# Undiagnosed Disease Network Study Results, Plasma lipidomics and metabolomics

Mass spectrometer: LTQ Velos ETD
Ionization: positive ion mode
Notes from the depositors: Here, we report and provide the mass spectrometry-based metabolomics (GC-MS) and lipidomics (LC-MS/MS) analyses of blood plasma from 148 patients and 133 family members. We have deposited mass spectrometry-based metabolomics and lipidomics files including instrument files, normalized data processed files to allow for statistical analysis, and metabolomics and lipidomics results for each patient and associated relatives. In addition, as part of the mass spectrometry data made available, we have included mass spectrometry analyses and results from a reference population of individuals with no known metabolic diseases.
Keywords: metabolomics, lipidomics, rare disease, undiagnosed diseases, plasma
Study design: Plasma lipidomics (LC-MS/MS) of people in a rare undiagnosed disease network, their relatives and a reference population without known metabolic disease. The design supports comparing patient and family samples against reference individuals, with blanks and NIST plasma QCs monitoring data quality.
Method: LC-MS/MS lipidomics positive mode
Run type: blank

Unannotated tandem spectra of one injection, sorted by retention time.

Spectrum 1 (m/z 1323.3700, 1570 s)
m_z = [532.9818, 626.4383, 997.0316, 1026.0763, 1049.9565, 1069.0424, 1083.8792, 1128.5878, 1234.1958, 1239.5500, 1263.2299, 1265.2023, 1271.8656, 1282.4196, 1283.9811, 1305.0820, 1306.1292, 1315.4978]
ab = [22, 25, 25, 35, 42, 22, 27, 18, 19, 48, 79, 21, 23, 30, 30, 31, 100, 31]

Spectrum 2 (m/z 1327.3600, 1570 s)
m_z = [1049.0503, 1114.9623, 1211.1393, 1237.0175, 1238.7428, 1250.8918, 1263.3712, 1266.9279, 1273.8418, 1284.7551, 1289.0061, 1295.5110, 1296.1814, 1297.0581, 1298.0903, 1308.6610, 1309.4165, 1310.1412]
ab = [29, 72, 39, 32, 50, 39, 29, 100, 27, 64, 29, 69, 27, 51, 28, 88, 88, 31]

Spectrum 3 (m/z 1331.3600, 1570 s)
m_z = [705.3557, 838.8518, 923.0381, 982.9903, 1051.2297, 1193.2109, 1200.0546, 1206.0682, 1230.8058, 1257.1505, 1268.1771, 1274.4670, 1277.4966, 1285.1788, 1295.2780, 1312.3639, 1313.1693, 1314.1086]
ab = [31, 65, 40, 46, 31, 33, 52, 46, 39, 90, 40, 53, 41, 74, 64, 52, 100, 68]

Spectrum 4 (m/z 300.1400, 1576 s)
m_z = [97.9497, 106.9897, 168.0580, 185.0444, 194.2028, 201.1881, 222.0946, 222.8567, 224.9422, 226.9011, 230.0316, 235.0433, 239.9843, 247.0963, 254.1495, 258.9643, 282.3200, 283.1268]
ab = [6, 3, 3, 10, 7, 7, 9, 11, 3, 11, 22, 7, 60, 17, 10, 25, 41, 100]

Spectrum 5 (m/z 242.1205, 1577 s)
m_z = [99.0452, 169.1840, 181.9349, 182.9194, 184.1165, 196.1300, 200.0465, 207.0684, 214.1693, 224.1179, 225.2066]
ab = [2, 4, 100, 11, 2, 1, 2, 4, 2, 10, 1]

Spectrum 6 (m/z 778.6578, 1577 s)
m_z = [123.1166, 171.1198, 193.0172, 209.0119, 211.0293, 221.0481, 225.0064, 227.0216, 237.0428, 237.7783, 239.0586, 243.0167, 253.0378, 255.0535, 271.0490, 491.3397, 507.4439, 521.4619]
ab = [4, 4, 8, 19, 5, 52, 11, 15, 100, 3, 62, 8, 53, 26, 21, 5, 10, 5]

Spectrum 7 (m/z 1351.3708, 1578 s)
m_z = [147.0664, 149.0448, 207.0315, 221.0844, 225.0429, 239.0952, 266.9990, 281.0514, 282.0522, 285.0099, 299.0615, 300.0613, 341.0176, 344.9760, 355.0700, 359.0288, 400.9843, 415.0352]
ab = [18, 87, 22, 89, 90, 37, 34, 100, 24, 50, 71, 19, 65, 19, 64, 51, 22, 24]

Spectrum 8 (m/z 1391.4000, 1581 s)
m_z = [1021.7809, 1045.2802, 1162.2029, 1215.2091, 1288.3114, 1331.5189, 1345.7061, 1347.5370, 1350.6973, 1356.0465, 1372.8860, 1382.6499, 1389.1292]
ab = [51, 30, 13, 32, 29, 34, 52, 9, 9, 20, 100, 49, 9]

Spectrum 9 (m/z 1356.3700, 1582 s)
m_z = [283.1100, 327.0860, 341.0938, 342.1277, 343.0709, 355.0720, 356.1638, 357.1835, 358.1842, 359.0818, 429.0337, 430.0601, 431.1718, 432.1153, 433.0298, 503.0568, 505.1330, 506.1552]
ab = [24, 28, 30, 35, 36, 81, 80, 64, 32, 31, 59, 58, 100, 63, 54, 30, 57, 36]

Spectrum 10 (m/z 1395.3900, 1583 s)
m_z = [355.2119, 803.2410, 1106.9363, 1144.0323, 1320.7511, 1329.1329, 1357.6277, 1359.9331, 1368.0374, 1377.1848, 1378.0930]
ab = [34, 42, 99, 82, 22, 57, 100, 53, 30, 65, 54]

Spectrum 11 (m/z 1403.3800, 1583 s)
m_z = [923.9822, 995.5477, 1001.0024, 1021.9657, 1028.2872, 1140.2965, 1277.2283, 1302.9757, 1315.2983, 1345.1453, 1350.1857, 1351.9000, 1354.5935, 1355.2837, 1362.9164, 1366.5631, 1369.3118, 1385.9049]
ab = [34, 42, 33, 37, 29, 31, 27, 39, 38, 39, 59, 33, 57, 53, 43, 47, 53, 100]

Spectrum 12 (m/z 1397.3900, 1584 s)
m_z = [471.2294, 953.2700, 962.0540, 1032.8748, 1130.2279, 1145.0997, 1145.8458, 1175.0905, 1194.9578, 1266.9601, 1337.4639, 1338.2118, 1360.9117, 1363.1687, 1367.5691, 1372.8741, 1378.2798, 1383.0049]
ab = [25, 48, 79, 100, 27, 30, 72, 61, 20, 19, 21, 33, 31, 26, 48, 53, 26, 76]

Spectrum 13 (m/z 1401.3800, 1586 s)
m_z = [880.7170, 939.6594, 943.3065, 1040.7567, 1110.5187, 1178.5966, 1199.7988, 1265.6375, 1291.6641, 1313.9034, 1316.4738, 1338.8165, 1341.4603, 1342.3147, 1375.0829, 1382.2323, 1382.8362, 1383.6641]
ab = [27, 25, 80, 26, 39, 48, 34, 38, 61, 37, 34, 64, 45, 41, 27, 55, 50, 100]

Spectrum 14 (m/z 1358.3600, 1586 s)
m_z = [92.0622, 102.9144, 209.8970, 252.9053, 263.8554, 268.1071, 453.5103, 492.7575, 519.6117, 711.1536, 795.9998, 844.0981, 1206.5852, 1261.0386, 1262.0312, 1262.1094, 1342.3037, 1356.0574]
ab = [69, 69, 69, 64, 72, 67, 71, 71, 71, 67, 79, 71, 75, 65, 66, 66, 83, 100]

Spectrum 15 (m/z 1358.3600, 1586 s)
m_z = [281.0773, 283.1289, 343.0373, 345.0654, 355.0598, 356.0800, 357.1990, 358.0681, 359.1133, 429.0097, 430.0175, 431.0894, 432.1680, 433.1102, 505.2462, 507.1666, 1340.1227, 1341.1766]
ab = [46, 33, 73, 61, 55, 37, 100, 45, 51, 41, 47, 84, 41, 41, 44, 28, 42, 44]

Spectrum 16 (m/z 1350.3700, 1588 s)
m_z = [147.0655, 149.0449, 207.0331, 221.0844, 225.0429, 239.0962, 267.0006, 281.0514, 285.0103, 295.1031, 299.0620, 341.0181, 344.9783, 355.0699, 359.0286, 400.9861, 415.0380, 429.0905]
ab = [12, 48, 19, 83, 66, 25, 14, 79, 27, 11, 66, 62, 18, 100, 48, 16, 42, 24]

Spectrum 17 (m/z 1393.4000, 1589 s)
m_z = [1027.3555, 1102.9661, 1219.1362, 1245.2161, 1260.6982, 1295.6799, 1305.1302, 1330.8490, 1333.3682, 1337.8878, 1340.2222, 1375.3206, 1376.0004, 1391.8086]
ab = [19, 13, 26, 22, 46, 10, 14, 69, 50, 8, 46, 100, 28, 23]

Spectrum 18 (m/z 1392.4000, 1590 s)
m_z = [711.9972, 851.3682, 950.5201, 1029.5161, 1164.2094, 1252.4219, 1259.9368, 1272.1458, 1303.2610, 1313.9608, 1329.8379, 1333.1112, 1355.6367, 1356.3766, 1357.6720, 1373.8884, 1375.0979, 1375.9967]
ab = [25, 23, 31, 36, 57, 30, 36, 40, 100, 27, 25, 49, 29, 40, 41, 28, 68, 44]

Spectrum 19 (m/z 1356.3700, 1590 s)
m_z = [104.0500, 147.1867, 149.0445, 207.9674, 221.0843, 225.0414, 262.9686, 281.0490, 286.0125, 305.6814, 410.8173, 430.9380, 439.0893, 449.7558, 683.8555, 774.2863, 782.4627, 1047.0126]
ab = [54, 57, 100, 66, 78, 83, 56, 86, 63, 55, 58, 77, 60, 64, 61, 59, 55, 55]

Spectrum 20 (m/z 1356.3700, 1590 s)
m_z = [280.9834, 340.8790, 354.9568, 356.1263, 357.0015, 357.9661, 359.0217, 360.9771, 428.9673, 430.2896, 431.0567, 432.0540, 433.1158, 503.0698, 504.0371, 504.9752, 1337.6917, 1338.9020]
ab = [20, 26, 52, 46, 100, 32, 23, 23, 45, 44, 91, 32, 26, 19, 30, 29, 33, 78]

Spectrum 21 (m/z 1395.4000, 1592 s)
m_z = [633.5458, 881.5997, 963.8646, 1143.8199, 1209.7837, 1246.5835, 1275.9504, 1277.6792, 1305.9446, 1311.9138, 1335.2838, 1336.1235, 1341.8119, 1358.7203, 1359.9510, 1376.4535, 1377.1083, 1378.0254]
ab = [15, 11, 30, 15, 16, 11, 32, 12, 17, 10, 29, 27, 12, 50, 36, 42, 45, 100]

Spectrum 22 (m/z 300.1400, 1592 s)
m_z = [121.0834, 147.1621, 165.9922, 169.0110, 171.0525, 172.0704, 210.0057, 212.1827, 235.0614, 240.0504, 241.2201, 242.2510, 252.2401, 253.2529, 263.8952, 266.1646, 282.0539, 283.1469]
ab = [18, 18, 13, 26, 23, 15, 18, 18, 15, 100, 25, 12, 13, 9, 15, 9, 45, 50]

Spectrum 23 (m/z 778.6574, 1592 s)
m_z = [193.0166, 209.0116, 211.0283, 221.0482, 225.0070, 227.0225, 235.0277, 237.0431, 239.0587, 243.0167, 253.0380, 255.0533, 271.0490, 473.3302, 491.3394, 535.4562, 692.7295, 728.3724]
ab = [6, 23, 4, 60, 15, 15, 4, 100, 61, 11, 60, 22, 30, 6, 8, 3, 3, 3]

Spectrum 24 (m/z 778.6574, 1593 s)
m_z = [507.3727, 731.5323, 743.5567, 760.6945, 761.6379, 762.9495]
ab = [1, 6, 100, 10, 14, 1]

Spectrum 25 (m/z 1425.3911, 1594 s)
m_z = [147.0656, 149.0448, 207.0318, 221.0845, 225.0429, 239.0950, 266.9991, 281.0512, 282.0514, 285.0099, 299.0616, 341.0176, 342.0185, 355.0701, 356.0691, 359.0287, 400.9878, 415.0372]
ab = [23, 91, 24, 100, 95, 36, 32, 87, 24, 44, 65, 67, 22, 55, 20, 54, 20, 22]

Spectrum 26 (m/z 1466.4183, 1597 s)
m_z = [503.4473, 614.4373, 1009.5787, 1292.1429, 1410.0137, 1447.8033, 1450.5710]
ab = [24, 82, 14, 92, 46, 69, 100]

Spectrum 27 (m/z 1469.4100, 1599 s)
m_z = [618.6549, 1351.2650, 1408.8899, 1410.9723, 1419.0592, 1451.1713, 1451.9637]
ab = [22, 12, 53, 38, 100, 22, 14]

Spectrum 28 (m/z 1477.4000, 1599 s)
m_z = [430.1201, 572.4162, 1010.8606, 1173.0162, 1246.1873, 1343.7493, 1405.9236, 1411.6486, 1417.0398, 1417.8634, 1451.9862, 1459.0665, 1460.0752]
ab = [19, 14, 23, 44, 49, 7, 9, 50, 100, 19, 98, 5, 100]

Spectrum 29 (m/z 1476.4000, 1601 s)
m_z = [965.9358, 1133.0386, 1224.6178, 1344.7283, 1412.7676, 1416.4883, 1418.3625, 1431.3767, 1447.5320, 1449.4170, 1457.9019, 1458.9803]
ab = [11, 17, 26, 25, 33, 84, 41, 59, 100, 56, 61, 79]

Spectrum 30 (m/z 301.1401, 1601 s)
m_z = [136.9812, 171.0722, 179.0224, 183.0719, 187.1454, 213.2707, 214.2741, 222.7607, 227.0204, 237.0148, 241.2173, 244.3038, 255.2319, 257.2534, 258.2976, 265.2980, 283.3429, 284.0794]
ab = [21, 47, 27, 51, 18, 16, 12, 16, 19, 20, 18, 22, 17, 18, 16, 54, 100, 42]

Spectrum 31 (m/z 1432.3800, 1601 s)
m_z = [92.0328, 109.8513, 151.0478, 174.9869, 208.1011, 248.7719, 250.9955, 277.3374, 481.5602, 537.7065, 596.5732, 623.8683, 780.0695, 823.6953, 951.1584, 1105.8738, 1154.2844]
ab = [66, 74, 69, 73, 69, 80, 91, 73, 73, 75, 77, 72, 78, 79, 82, 88, 100]

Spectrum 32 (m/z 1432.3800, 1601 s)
m_z = [325.9306, 326.9750, 329.8917, 343.0337, 344.1336, 344.9754, 355.0623, 355.9851, 357.0941, 357.9837, 359.1243, 429.0982, 430.1309, 431.0195, 432.0774, 505.1251, 507.1070, 1372.1495]
ab = [32, 43, 39, 61, 31, 66, 53, 55, 61, 63, 39, 52, 51, 84, 100, 33, 63, 40]

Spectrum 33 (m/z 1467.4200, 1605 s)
m_z = [1092.8153, 1264.9502, 1334.7455, 1404.6410, 1407.7137, 1408.9911, 1410.5718, 1416.7844, 1448.8741, 1450.1224, 1450.9419]
ab = [24, 34, 35, 53, 30, 46, 68, 23, 100, 38, 17]

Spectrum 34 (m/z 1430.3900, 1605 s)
m_z = [341.0111, 343.0201, 355.0009, 356.0647, 356.9479, 418.1084, 428.9676, 430.0668, 431.0294, 432.0960, 503.0714, 503.9672, 504.9525, 1282.1423, 1372.0591, 1394.4238, 1411.2017, 1412.0328]
ab = [40, 43, 68, 54, 52, 36, 44, 73, 100, 46, 36, 31, 32, 27, 35, 29, 26, 31]

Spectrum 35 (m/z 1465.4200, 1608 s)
m_z = [1146.1935, 1237.2488, 1296.9091, 1331.7639, 1333.1007, 1333.9645, 1346.1434, 1347.0438, 1367.3672, 1381.5355, 1385.2015, 1395.8479, 1409.8158, 1421.1301, 1426.3108, 1447.1238, 1448.1011, 1449.0217]
ab = [24, 29, 23, 23, 60, 25, 25, 22, 31, 32, 23, 22, 36, 22, 26, 100, 94, 48]

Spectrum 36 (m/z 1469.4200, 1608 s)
m_z = [437.1094, 1107.1246, 1178.0659, 1223.8765, 1313.6317, 1373.0525, 1396.9232, 1406.9042, 1409.3221, 1411.1440, 1412.0944, 1420.0115, 1430.9744, 1438.8187, 1447.8866, 1449.1584, 1450.9408, 1451.8904]
ab = [21, 26, 32, 25, 18, 39, 14, 22, 33, 20, 28, 20, 30, 38, 19, 61, 100, 70]

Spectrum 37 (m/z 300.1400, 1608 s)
m_z = [99.0615, 101.0784, 112.9666, 114.0798, 127.0640, 157.0767, 167.9892, 172.0389, 186.0863, 197.0770, 230.1355, 240.0677, 249.1675, 257.8870, 259.0240, 265.1009, 282.3279, 283.2022]
ab = [5, 6, 7, 9, 10, 40, 11, 10, 44, 16, 16, 49, 17, 55, 19, 10, 77, 100]

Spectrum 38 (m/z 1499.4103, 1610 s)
m_z = [326.0427, 327.0155, 341.0789, 342.0795, 355.1292, 356.2151, 359.0008, 369.1932, 415.1530, 429.0976, 430.1264, 503.0572, 503.9661, 1244.2999, 1440.1019, 1453.1666, 1465.4618, 1466.2898]
ab = [14, 9, 60, 16, 97, 26, 22, 14, 9, 100, 64, 58, 26, 10, 11, 6, 25, 39]

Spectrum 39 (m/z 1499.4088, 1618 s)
m_z = [324.8496, 341.0487, 342.0476, 355.0486, 356.0811, 357.2052, 428.9747, 430.3665, 503.2180, 504.0126, 1244.2926, 1433.0601, 1439.7037, 1452.0769, 1469.8873, 1481.3621]
ab = [8, 22, 14, 34, 26, 6, 100, 72, 9, 5, 32, 15, 9, 27, 18, 36]

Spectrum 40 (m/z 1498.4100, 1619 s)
m_z = [325.0238, 326.9804, 341.1489, 354.9966, 369.2410, 415.1697, 429.0898, 489.0944, 503.1351, 1187.1943, 1432.3683, 1436.0831, 1449.1727, 1450.7648, 1464.4294, 1466.4034, 1480.1333, 1480.8915]
ab = [22, 6, 17, 33, 22, 19, 100, 8, 16, 13, 13, 15, 5, 20, 31, 8, 35, 5]

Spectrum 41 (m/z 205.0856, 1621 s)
m_z = [104.0262, 105.0945, 121.0447, 135.0736, 147.0511, 148.9513, 157.0897, 163.0177, 163.9381, 177.2025, 186.9558, 188.0938]
ab = [15, 12, 1, 4, 2, 100, 1, 1, 28, 8, 4, 5]

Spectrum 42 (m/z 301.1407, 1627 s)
m_z = [125.0997, 143.1291, 156.9953, 165.2169, 177.0346, 188.1635, 190.9475, 193.1825, 213.1647, 219.2162, 237.2705, 241.2396, 245.2013, 253.2662, 255.2863, 259.2998, 265.1886, 284.0636]
ab = [30, 32, 28, 8, 55, 15, 33, 39, 75, 54, 36, 96, 36, 56, 100, 35, 35, 19]

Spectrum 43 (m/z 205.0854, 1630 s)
m_z = [97.1056, 104.0676, 105.0066, 123.0766, 135.1153, 137.1273, 146.9521, 148.9887, 164.0131, 187.1564]
ab = [1, 14, 7, 1, 2, 1, 1, 100, 19, 2]

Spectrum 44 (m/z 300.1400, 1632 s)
m_z = [123.1097, 128.1317, 135.0533, 160.0956, 169.1493, 204.1195, 215.1652, 226.2795, 237.2318, 238.1700, 240.1217, 242.1471, 246.1967, 254.1695, 264.1714, 282.1973, 283.2730, 284.9870]
ab = [15, 7, 12, 7, 6, 8, 13, 3, 7, 11, 31, 8, 7, 17, 18, 100, 72, 5]

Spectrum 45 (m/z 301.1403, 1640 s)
m_z = [119.0708, 121.1048, 139.1530, 169.1134, 173.9453, 177.1555, 186.9976, 197.1164, 201.0822, 205.2379, 211.1881, 223.2365, 225.2419, 240.1929, 240.9431, 245.1121, 265.1723, 269.2215]
ab = [13, 10, 24, 100, 9, 12, 22, 23, 32, 8, 11, 9, 13, 44, 48, 51, 26, 15]

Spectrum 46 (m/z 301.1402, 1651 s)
m_z = [117.0316, 128.1333, 133.1736, 139.1075, 170.8889, 193.2056, 207.1955, 209.0340, 211.0551, 229.1701, 237.0252, 241.1793, 245.1844, 256.2629, 258.9135, 265.2441, 269.2620, 284.2159]
ab = [62, 51, 37, 48, 100, 36, 58, 34, 45, 69, 56, 43, 28, 59, 25, 64, 55, 58]

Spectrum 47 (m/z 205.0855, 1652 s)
m_z = [83.0947, 103.0075, 104.0830, 105.0613, 121.1424, 135.1176, 147.1257, 148.9327, 161.0757, 163.7930, 177.1571, 187.1356]
ab = [2, 1, 22, 8, 2, 1, 4, 100, 3, 28, 2, 11]

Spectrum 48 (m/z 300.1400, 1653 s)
m_z = [93.0888, 102.0766, 113.1516, 152.0745, 159.1079, 164.0942, 170.1797, 171.0921, 185.9271, 195.9663, 197.1823, 224.1749, 240.1168, 241.8981, 258.0497, 264.0557, 282.0558, 283.0956]
ab = [9, 6, 10, 9, 7, 7, 24, 5, 15, 9, 7, 8, 22, 4, 5, 36, 71, 100]

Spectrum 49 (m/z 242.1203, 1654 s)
m_z = [98.0712, 106.0672, 112.0846, 124.9759, 127.1505, 142.1021, 166.1295, 169.1622, 181.9616, 182.9760, 183.9408, 197.1513, 200.0088, 206.1796, 214.2593, 223.0220, 224.0805, 225.1487]
ab = [2, 3, 1, 3, 2, 4, 1, 5, 100, 7, 3, 4, 5, 2, 1, 5, 23, 12]

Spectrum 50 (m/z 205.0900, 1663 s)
m_z = [87.0445, 99.0045, 104.1012, 133.0849, 134.9335, 144.9575, 148.9379, 158.9635, 163.9589, 187.0500, 188.2108]
ab = [3, 1, 13, 3, 2, 4, 100, 2, 20, 5, 2]

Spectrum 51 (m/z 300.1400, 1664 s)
m_z = [75.0701, 80.9640, 124.0796, 137.1108, 142.8792, 144.0829, 173.0977, 186.1026, 225.2704, 226.2102, 240.2491, 264.0340, 282.3443, 283.3335]
ab = [5, 9, 17, 11, 12, 36, 4, 20, 8, 73, 53, 45, 100, 74]

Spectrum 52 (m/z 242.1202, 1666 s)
m_z = [74.0335, 81.0820, 98.1052, 108.9153, 138.0521, 164.0869, 169.2039, 181.9221, 183.0686, 184.0975, 196.0913, 200.1258, 201.0942, 206.0485, 214.1664, 223.1204, 224.1796, 225.1296]
ab = [2, 2, 4, 4, 2, 2, 3, 100, 17, 3, 2, 11, 2, 3, 2, 6, 12, 9]

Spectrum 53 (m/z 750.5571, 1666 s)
m_z = [560.4473, 591.1273, 663.2935, 664.5792, 676.2779, 689.5706, 690.6329, 692.0296, 706.1981, 714.7670, 715.5962, 719.6930, 720.5728, 723.1490, 731.4594, 732.6453, 733.5531, 741.1219]
ab = [6, 10, 15, 8, 8, 11, 9, 11, 6, 9, 18, 6, 8, 6, 12, 100, 21, 8]

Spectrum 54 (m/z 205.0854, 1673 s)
m_z = [104.0302, 105.0304, 109.1047, 122.1058, 145.1354, 148.9889, 159.1870, 164.0631, 183.0296, 187.0712, 187.9113]
ab = [15, 15, 1, 3, 2, 100, 2, 27, 1, 4, 4]

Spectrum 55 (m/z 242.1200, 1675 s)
m_z = [98.0762, 108.9131, 113.1529, 137.0589, 142.1402, 154.0789, 163.8669, 169.1564, 181.9913, 183.1320, 184.2054, 196.0202, 199.1278, 199.9522, 223.2756, 224.1982, 225.1940]
ab = [5, 1, 1, 1, 2, 2, 3, 8, 100, 12, 5, 2, 2, 9, 10, 16, 5]

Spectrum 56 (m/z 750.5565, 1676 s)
m_z = [195.8756, 280.1104, 389.1696, 410.3952, 564.7330, 663.4512, 690.0958, 692.5452, 694.1407, 709.4660, 710.2538, 714.7316, 715.5464, 719.8003, 723.5109, 731.7078, 732.6436, 733.5700]
ab = [10, 7, 7, 9, 11, 18, 15, 12, 7, 8, 8, 13, 35, 9, 7, 15, 100, 34]

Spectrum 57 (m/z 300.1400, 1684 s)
m_z = [100.0678, 105.9312, 151.9932, 167.8491, 171.1035, 197.1026, 198.1299, 220.2446, 240.0190, 254.1916, 258.8538, 264.0959, 265.1081, 270.1054, 271.1852, 281.0017, 282.1832, 283.1794]
ab = [10, 7, 9, 25, 36, 9, 8, 21, 54, 14, 19, 25, 8, 9, 12, 10, 98, 100]

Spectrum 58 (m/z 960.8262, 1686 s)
m_z = [925.7439, 943.1895, 943.8100, 945.0131]
ab = [46, 10, 100, 1]

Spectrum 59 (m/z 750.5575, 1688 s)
m_z = [614.2771, 648.4292, 662.2712, 663.4813, 673.6252, 686.6161, 687.4790, 689.7966, 690.6676, 697.5247, 714.9892, 715.6323, 731.7462, 732.6451, 733.6076, 734.6923, 741.8461, 742.4938]
ab = [14, 10, 10, 35, 15, 11, 9, 21, 18, 15, 13, 23, 21, 100, 31, 9, 17, 12]

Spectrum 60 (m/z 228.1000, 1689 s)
m_z = [139.1707, 167.9904, 168.9725, 170.0067, 171.0551, 182.1319, 186.0349, 186.9135, 187.9454, 191.2361, 192.1284, 193.2259, 196.1680, 204.9019, 207.7571, 210.0934, 210.9706, 213.2357]
ab = [4, 100, 14, 70, 6, 4, 22, 97, 18, 4, 12, 8, 3, 11, 3, 27, 26, 5]

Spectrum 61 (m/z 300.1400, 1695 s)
m_z = [109.0662, 123.1089, 124.1571, 126.0631, 128.0557, 138.0951, 168.0257, 177.1747, 207.2441, 212.1617, 216.0887, 225.1306, 239.9784, 242.2163, 256.2641, 264.1288, 282.2164, 283.1549]
ab = [6, 12, 8, 6, 19, 35, 20, 12, 7, 10, 16, 27, 69, 5, 11, 8, 100, 98]

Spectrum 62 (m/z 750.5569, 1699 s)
m_z = [539.2741, 620.5112, 635.7183, 663.5135, 689.6112, 690.4979, 691.5549, 692.2435, 709.2270, 712.2665, 713.9401, 714.7982, 715.5922, 716.3836, 731.6832, 732.4737, 733.4126, 743.8155]
ab = [18, 17, 10, 20, 11, 24, 15, 22, 24, 14, 13, 15, 12, 13, 24, 100, 51, 12]

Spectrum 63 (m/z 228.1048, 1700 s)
m_z = [100.1106, 123.0078, 128.0385, 136.0191, 166.1659, 167.9517, 169.0719, 170.1093, 182.1446, 186.0899, 187.0066, 188.0410, 192.2170, 192.9447, 205.0436, 209.0652, 210.1831, 211.1174]
ab = [6, 5, 4, 5, 5, 85, 26, 100, 13, 32, 68, 9, 19, 5, 14, 9, 51, 35]

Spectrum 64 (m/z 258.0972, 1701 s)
m_z = [127.1670, 163.1927, 168.1720, 189.9700, 198.0650, 199.2010, 201.0942, 212.1309, 213.2064, 214.1172, 218.0100, 222.1463, 223.1828, 229.1671, 230.2082, 239.0826, 240.0829, 241.1322]
ab = [11, 11, 9, 14, 24, 47, 13, 24, 28, 13, 37, 13, 31, 9, 17, 26, 100, 90]

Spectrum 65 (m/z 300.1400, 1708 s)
m_z = [126.0337, 168.1964, 184.1698, 196.1420, 199.9005, 207.2513, 211.1713, 212.1786, 221.9875, 236.1957, 239.9724, 245.0793, 247.1593, 254.1748, 264.0461, 272.1061, 282.2712, 283.2222]
ab = [4, 9, 9, 14, 4, 15, 12, 25, 11, 11, 42, 9, 5, 38, 5, 5, 100, 66]

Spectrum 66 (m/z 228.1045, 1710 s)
m_z = [112.0871, 138.0911, 154.0743, 155.0028, 167.9180, 169.1761, 169.9651, 182.1703, 185.9943, 186.9527, 187.9774, 192.2031, 193.1657, 197.1914, 205.0111, 210.1247, 211.1324, 213.0048]
ab = [4, 5, 3, 6, 91, 23, 100, 9, 29, 95, 14, 27, 11, 4, 7, 38, 36, 4]

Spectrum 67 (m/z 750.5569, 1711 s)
m_z = [365.1906, 559.6359, 620.3474, 630.6179, 634.4211, 656.3132, 662.3617, 663.4322, 665.3885, 679.4658, 690.5282, 691.9510, 692.7222, 715.7429, 731.7539, 732.5156, 733.4318, 742.0419]
ab = [10, 17, 9, 12, 11, 12, 10, 34, 12, 10, 33, 29, 29, 17, 30, 100, 30, 12]

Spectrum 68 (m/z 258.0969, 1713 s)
m_z = [93.0377, 100.0331, 128.0651, 138.1040, 152.1984, 163.0367, 168.1099, 185.1997, 189.8898, 198.0651, 199.0326, 212.1841, 213.1447, 223.0605, 230.0965, 231.1005, 240.0584, 241.1179]
ab = [8, 7, 5, 7, 8, 6, 12, 7, 11, 10, 12, 8, 16, 9, 7, 10, 71, 100]

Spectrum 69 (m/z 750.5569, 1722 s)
m_z = [102.1282, 185.1740, 190.8741, 191.2412, 253.1513, 254.9839, 274.0166, 318.1813, 318.7644, 328.3412, 402.4286, 411.9500, 417.8903, 418.1280, 553.2000, 623.2256, 706.2289, 750.5609]
ab = [78, 46, 42, 49, 40, 52, 43, 43, 39, 38, 42, 37, 39, 42, 41, 44, 44, 100]

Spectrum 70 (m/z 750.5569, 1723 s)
m_z = [414.0959, 418.1295, 447.4486, 538.4759, 565.6321, 576.4635, 663.3820, 665.3435, 674.5532, 676.6326, 690.4122, 705.4030, 709.6100, 714.4503, 715.3563, 731.9147, 732.6957, 733.6492]
ab = [9, 8, 18, 17, 9, 8, 25, 11, 8, 10, 13, 11, 8, 18, 20, 23, 100, 26]

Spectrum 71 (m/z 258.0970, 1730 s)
m_z = [108.8915, 128.1727, 153.1288, 168.1277, 184.0247, 189.9622, 191.1284, 195.2507, 197.8794, 199.0477, 216.2565, 217.1696, 218.0024, 222.2201, 230.2225, 238.1680, 240.0611, 241.2076]
ab = [5, 5, 7, 9, 8, 10, 7, 7, 32, 22, 12, 10, 13, 11, 10, 9, 100, 94]

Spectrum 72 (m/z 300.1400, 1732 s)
m_z = [90.0045, 105.9286, 160.1196, 186.0448, 187.0517, 211.1105, 211.9561, 222.1966, 224.9719, 226.1036, 238.1497, 239.1980, 240.0346, 244.9809, 254.1814, 257.9873, 282.3458, 283.1515]
ab = [3, 4, 10, 12, 4, 3, 5, 11, 4, 8, 8, 13, 43, 30, 12, 18, 44, 100]

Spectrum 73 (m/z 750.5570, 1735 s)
m_z = [357.0616, 393.2006, 418.4399, 576.4026, 613.8982, 632.4697, 656.1725, 663.4065, 690.3724, 691.1168, 692.4818, 714.3889, 715.7243, 721.2049, 724.0734, 732.2713, 733.1030, 733.7612]
ab = [18, 20, 17, 18, 28, 26, 18, 42, 45, 33, 67, 17, 42, 17, 17, 100, 87, 17]

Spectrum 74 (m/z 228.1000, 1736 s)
m_z = [100.0981, 103.1248, 109.9404, 155.9732, 166.0263, 168.0338, 168.9485, 169.9863, 182.0361, 183.7880, 185.9558, 186.9486, 188.0042, 192.1358, 193.2419, 205.0883, 210.1798, 211.1603]
ab = [7, 6, 4, 5, 6, 92, 26, 100, 10, 7, 21, 90, 9, 21, 9, 5, 41, 41]
